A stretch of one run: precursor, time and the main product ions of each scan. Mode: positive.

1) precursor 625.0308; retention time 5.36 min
331.9529	1
393.9706	2
413.9780	1
415.9726	2
455.9870	2
475.9944	3
477.9891	4
540.0065	11
541.0097	1
558.0165	4
622.0289	100
623.0319	18

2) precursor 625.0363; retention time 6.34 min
331.9531	1
393.9709	2
413.9766	1
415.9721	1
455.9868	2
475.9938	2
477.9894	4
540.0063	10
541.0093	1
558.0162	3
622.0289	100
623.0321	17

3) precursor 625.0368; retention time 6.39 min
393.9702	2
413.9769	2
415.9733	2
455.9874	2
475.9939	2
477.9890	4
540.0057	11
541.0105	1
558.0170	4
622.0289	100
623.0323	17

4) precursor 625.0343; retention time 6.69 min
393.9709	2
413.9774	1
415.9720	1
455.9879	2
475.9942	2
477.9904	3
540.0063	10
541.0090	1
558.0182	3
622.0291	100
623.0318	18

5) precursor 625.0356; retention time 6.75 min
393.9708	2
413.9780	1
415.9732	1
455.9866	2
475.9935	2
477.9889	4
540.0066	10
541.0096	2
558.0165	4
622.0287	100
623.0320	17

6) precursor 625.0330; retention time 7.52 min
331.9536	1
393.9703	2
413.9769	1
415.9729	2
455.9874	2
475.9944	3
477.9902	5
540.0054	11
541.0099	2
558.0170	4
622.0291	100
623.0321	18

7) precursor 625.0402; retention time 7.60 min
331.9537	1
393.9707	2
413.9770	2
415.9727	2
455.9870	2
475.9936	2
477.9896	4
540.0060	11
541.0081	1
558.0165	4
622.0290	100
623.0315	17

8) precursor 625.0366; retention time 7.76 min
393.9713	2
413.9782	1
415.9732	1
455.9879	2
475.9946	2
477.9901	4
540.0057	10
541.0109	1
558.0169	3
622.0289	100
623.0317	18

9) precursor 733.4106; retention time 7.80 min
126.0567	3
138.0547	10
184.0733	100
185.0777	6
204.0869	7
298.2734	5
664.6294	12
665.6176	6

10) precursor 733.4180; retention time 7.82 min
138.0524	7
168.0667	9
184.0730	100
185.0759	5
186.0768	7
204.0874	6
298.2777	6
664.6206	19
665.6252	4

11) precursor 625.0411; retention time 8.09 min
393.9711	2
413.9771	1
415.9717	1
455.9884	2
475.9933	2
477.9897	4
540.0063	10
541.0092	1
558.0164	3
622.0294	100
623.0320	18

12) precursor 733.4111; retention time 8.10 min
126.0563	4
138.0542	13
144.0646	4
168.0679	7
184.0737	100
185.0746	4
186.0748	6
204.0868	9
280.2690	3
298.2720	3
304.2222	3
664.6245	20
665.6281	12
666.6310	5

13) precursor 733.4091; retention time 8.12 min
60.0463	3
138.0546	18
144.0624	10
168.0664	7
184.0742	100
185.0749	6
186.0769	7
204.0864	14
261.0342	3
298.2750	7
304.2208	4
664.6219	24
665.6276	13
666.6354	5

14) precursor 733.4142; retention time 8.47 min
126.0555	5
138.0543	18
139.0599	3
144.0663	6
168.0671	8
184.0732	100
185.0792	5
186.0755	5
204.0856	13
261.0354	3
280.2657	3
664.6193	31
665.6274	17
666.6381	5

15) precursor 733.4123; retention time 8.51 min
126.0541	6
138.0551	16
144.0675	5
168.0646	7
184.0734	100
185.0772	7
186.0757	9
204.0864	14
280.2689	4
298.2735	6
304.2203	3
664.6268	31
665.6265	19
666.6384	5

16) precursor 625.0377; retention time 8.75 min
393.9703	2
413.9771	1
415.9730	1
455.9870	2
475.9955	2
477.9897	4
540.0062	10
541.0081	1
558.0172	4
622.0293	100
623.0319	17

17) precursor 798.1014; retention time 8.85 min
146.9827	18
184.0737	100
185.0800	10
599.5052	4
603.5414	5
604.5327	3
625.5159	13
626.5247	7
749.5000	9
750.5139	9
782.5591	5
786.5964	11
787.6028	8
788.6033	4

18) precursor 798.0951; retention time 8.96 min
146.9811	20
184.0737	100
185.0750	8
603.5326	7
621.4912	3
625.5138	12
626.5252	6
749.5146	13
750.5059	5
782.5667	7
786.6024	18
787.6006	8
788.6176	2

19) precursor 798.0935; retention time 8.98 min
125.0022	4
146.9811	12
184.0742	100
185.0758	5
307.2628	3
599.4995	2
603.5348	5
625.5157	12
626.5225	3
749.5091	14
750.5079	6
782.5673	2
786.6024	14
787.6011	10

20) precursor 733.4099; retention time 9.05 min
126.0545	8
138.0549	22
144.0645	5
168.0646	9
184.0729	100
185.0777	6
186.0763	5
204.0854	11
261.0390	3
280.2639	3
298.2773	4
664.6251	34
665.6310	15
666.6334	5

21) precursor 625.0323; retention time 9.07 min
331.9535	1
351.9597	1
393.9709	2
413.9770	2
415.9722	1
455.9875	2
475.9936	2
477.9897	4
540.0063	11
541.0087	1
558.0165	4
622.0288	100
623.0317	17

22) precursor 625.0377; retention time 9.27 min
393.9701	2
413.9757	1
415.9732	1
455.9872	2
475.9935	2
477.9893	4
540.0056	10
541.0096	1
558.0161	4
622.0287	100
623.0315	18

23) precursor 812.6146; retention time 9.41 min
146.9820	26
184.0732	100
185.0764	6
603.5389	5
604.5380	8
625.5194	8
626.5182	14
627.5226	4
749.5135	7
750.5126	17
808.5847	9
809.5863	24
810.5888	11
812.6139	15

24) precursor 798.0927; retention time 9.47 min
146.9819	14
184.0732	100
185.0748	5
263.2389	3
307.2612	8
308.2689	3
603.5385	6
625.5178	10
626.5206	6
749.5147	10
750.5135	5
786.6019	14
787.6091	7
788.6039	3

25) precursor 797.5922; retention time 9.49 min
146.9805	9
164.9932	2
184.0733	100
185.0791	7
307.2666	8
308.2655	3
603.5356	4
604.5515	3
625.5129	12
626.5226	4
749.5128	14
750.5122	4
786.6033	13
787.6053	8

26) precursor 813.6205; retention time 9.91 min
184.0733	100
185.0768	6
186.0774	1
245.2235	1
263.2373	2
307.2639	10
308.2657	3
309.2714	1
506.3543	1
626.5228	1
809.5965	2
810.5925	2
811.5527	1
813.6185	6

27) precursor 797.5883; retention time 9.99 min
146.9816	17
184.0737	100
185.0726	4
263.2326	5
307.2623	28
308.2651	8
603.5388	6
604.5444	4
625.5098	11
626.5225	6
749.5064	10
750.5114	5
786.6065	15
787.6076	8

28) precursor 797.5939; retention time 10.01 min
133.0847	5
146.9811	10
184.0731	100
185.0759	9
245.2237	4
263.2361	5
307.2622	30
308.2671	7
603.5299	5
625.5117	10
749.5129	8
750.5139	6
786.5974	16
787.5966	6

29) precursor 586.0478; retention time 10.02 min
393.9753	6
475.9942	10
495.9891	5
558.0174	100
559.0099	7
559.0448	6
586.0495	28

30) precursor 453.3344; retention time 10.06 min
138.1298	5
187.0361	100
188.0430	11
453.3314	28

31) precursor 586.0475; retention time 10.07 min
307.2663	6
393.9705	6
413.9772	11
455.9933	5
475.9875	10
558.0176	100
559.0199	13
586.0457	37

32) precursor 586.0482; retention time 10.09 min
351.9581	6
455.9882	10
475.9945	11
558.0154	100
586.0481	37

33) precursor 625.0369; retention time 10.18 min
331.9540	1
393.9703	2
413.9774	1
415.9729	1
455.9876	2
475.9943	2
477.9888	4
540.0059	10
541.0091	1
558.0167	4
622.0289	100
623.0318	18

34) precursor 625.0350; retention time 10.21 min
331.9544	1
393.9706	2
413.9774	1
415.9737	1
455.9868	2
475.9940	2
477.9889	4
540.0060	10
541.0093	1
558.0167	4
622.0289	100
623.0317	18

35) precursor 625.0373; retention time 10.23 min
331.9533	1
393.9702	2
413.9769	1
415.9720	1
455.9879	2
475.9939	2
477.9894	4
540.0057	10
541.0087	1
558.0163	4
622.0291	100
623.0319	18

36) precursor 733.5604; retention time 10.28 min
89.0620	6
133.0871	9
184.0737	67
185.0763	6
245.2235	6
263.2442	7
307.2648	20
308.2638	6
309.2796	7
453.3204	23
454.3197	9
733.5585	100

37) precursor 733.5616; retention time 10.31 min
133.0846	8
161.1346	5
184.0735	30
185.0758	4
245.2307	6
263.2350	8
307.2648	16
308.2673	8
435.3011	6
453.3199	28
454.3209	6
575.5095	5
717.5225	4
733.5586	100

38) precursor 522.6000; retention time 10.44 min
165.0932	26
191.1384	13
270.3148	4
381.3315	7
520.5848	7
522.5991	100

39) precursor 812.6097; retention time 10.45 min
133.0844	7
184.0736	100
185.0773	7
245.2269	7
263.2378	10
264.2419	5
307.2634	55
308.2672	14
309.2755	5
581.3630	5
721.4801	5
750.5095	5
809.5886	8
810.5927	6

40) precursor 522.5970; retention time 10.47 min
165.0900	18
191.1373	12
520.5819	5
522.5978	100

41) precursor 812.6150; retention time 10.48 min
133.0862	7
184.0734	100
185.0755	5
245.2288	11
263.2354	9
307.2642	86
308.2655	16
309.2759	8
625.5092	5
721.4742	6
721.9781	5
722.4870	4
809.5800	7
812.6178	12

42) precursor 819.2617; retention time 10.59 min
133.0847	9
184.0743	9
195.1265	4
245.2244	11
263.2381	17
307.2638	100
308.2657	16
309.2754	10
391.2848	4
450.2446	6
581.3495	7
721.4797	7
787.5157	5
819.2499	18

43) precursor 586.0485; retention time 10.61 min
393.9647	8
455.9924	9
475.9933	12
558.0145	100
559.0225	11
586.0490	30

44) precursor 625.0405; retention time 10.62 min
331.9536	1
393.9704	2
413.9769	1
415.9719	2
455.9878	2
475.9934	2
477.9897	4
540.0058	11
541.0080	1
558.0168	4
622.0289	100
623.0317	18

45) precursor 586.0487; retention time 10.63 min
393.9703	6
455.9905	9
475.9945	15
496.0007	5
558.0164	100
559.0270	8
586.0472	42

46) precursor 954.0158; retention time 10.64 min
89.0611	5
133.0862	15
147.1125	3
161.1296	4
177.1095	4
245.2265	11
263.2372	21
264.2386	4
283.1747	3
307.2643	100
308.2664	25
309.2773	7
838.5057	3
839.0115	5

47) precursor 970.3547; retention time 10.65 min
89.0607	8
133.0860	17
177.1129	5
195.1215	4
245.2254	9
263.2380	22
264.2389	4
283.1713	4
307.2628	100
308.2657	21
309.2776	8
333.2808	4
860.5230	10
970.3444	11

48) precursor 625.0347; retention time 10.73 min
393.9715	2
413.9769	1
415.9717	1
455.9879	2
475.9937	2
477.9893	4
540.0059	10
541.0085	1
558.0166	3
622.0290	100
623.0319	18

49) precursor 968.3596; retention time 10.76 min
89.0623	4
133.0861	15
137.1320	4
177.1134	6
195.1196	5
245.2271	11
263.2384	17
264.2385	4
307.2630	100
308.2669	21
309.2766	10
816.9970	4
860.5242	6
861.0295	4

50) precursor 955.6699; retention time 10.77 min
89.0597	6
133.0859	15
177.1132	8
245.2250	10
263.2365	14
264.2429	5
307.2633	100
308.2641	20
309.2749	12
838.5079	7
839.0076	5
952.7252	5
953.2362	7
955.6660	13

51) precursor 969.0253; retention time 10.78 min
89.0608	4
109.0980	4
121.0994	3
133.0878	17
149.1314	4
177.1120	6
245.2258	12
263.2371	16
283.1736	5
307.2635	100
308.2668	25
309.2754	9
860.5264	6
861.0266	3

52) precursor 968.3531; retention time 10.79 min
89.0616	5
133.0876	17
149.1317	4
177.1099	7
195.1242	4
245.2265	13
263.2356	17
264.2478	4
307.2630	100
308.2653	22
309.2740	7
481.2539	3
860.5109	4
861.0257	8

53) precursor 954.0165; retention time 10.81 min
95.0855	5
133.0859	18
177.1106	9
195.1225	4
245.2276	11
263.2374	18
283.1729	4
289.2562	6
307.2634	100
308.2658	27
309.2786	5
838.5032	6
839.0045	5
860.5201	5

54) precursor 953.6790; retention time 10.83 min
89.0612	5
123.1177	4
133.0863	13
177.1105	6
195.1231	4
245.2276	12
263.2372	14
264.2426	5
283.1772	6
307.2638	100
308.2679	20
309.2741	7
838.5124	6
839.0143	4

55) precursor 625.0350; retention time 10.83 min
393.9708	2
413.9772	1
415.9719	2
455.9878	2
475.9938	2
477.9888	4
540.0062	10
541.0093	1
558.0159	4
622.0287	100
623.0315	18

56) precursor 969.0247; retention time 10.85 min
89.0590	4
109.1019	7
121.1032	4
133.0858	13
177.1122	7
179.1419	4
245.2260	14
263.2369	19
264.2422	4
307.2632	100
308.2662	22
309.2777	10
860.5209	7
861.0214	9

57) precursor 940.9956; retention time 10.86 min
89.0609	6
123.1175	5
133.0859	14
177.1117	8
195.1243	7
245.2258	12
263.2377	19
264.2419	7
307.2635	100
308.2677	26
309.2748	7
685.3773	5
816.4971	4
940.9890	15

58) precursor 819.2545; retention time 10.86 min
89.0608	6
95.0860	5
123.1163	5
133.0874	11
177.1122	7
245.2251	10
263.2378	13
307.2638	100
308.2689	18
581.3643	4
657.3552	4
721.4842	6
721.9765	4
819.2576	18

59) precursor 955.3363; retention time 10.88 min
89.0595	6
133.0849	15
177.1119	6
245.2262	9
263.2368	19
264.2398	6
307.2629	100
308.2662	24
309.2775	9
838.5089	7
839.0082	9
952.7234	5
953.2304	8
955.3311	17

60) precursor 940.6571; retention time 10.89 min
89.0611	8
133.0854	14
147.1170	4
177.1125	8
195.1220	8
239.1504	5
245.2253	16
263.2372	19
307.2633	100
308.2660	26
309.2767	8
816.4960	5
938.1953	4
940.6600	17

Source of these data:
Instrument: maXis
Run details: method: C18 RP-UHPLC, positive mode, maXis Impact; run type: blank
Dataset: GFOP - Food - Plate8 normalLQ
Accession: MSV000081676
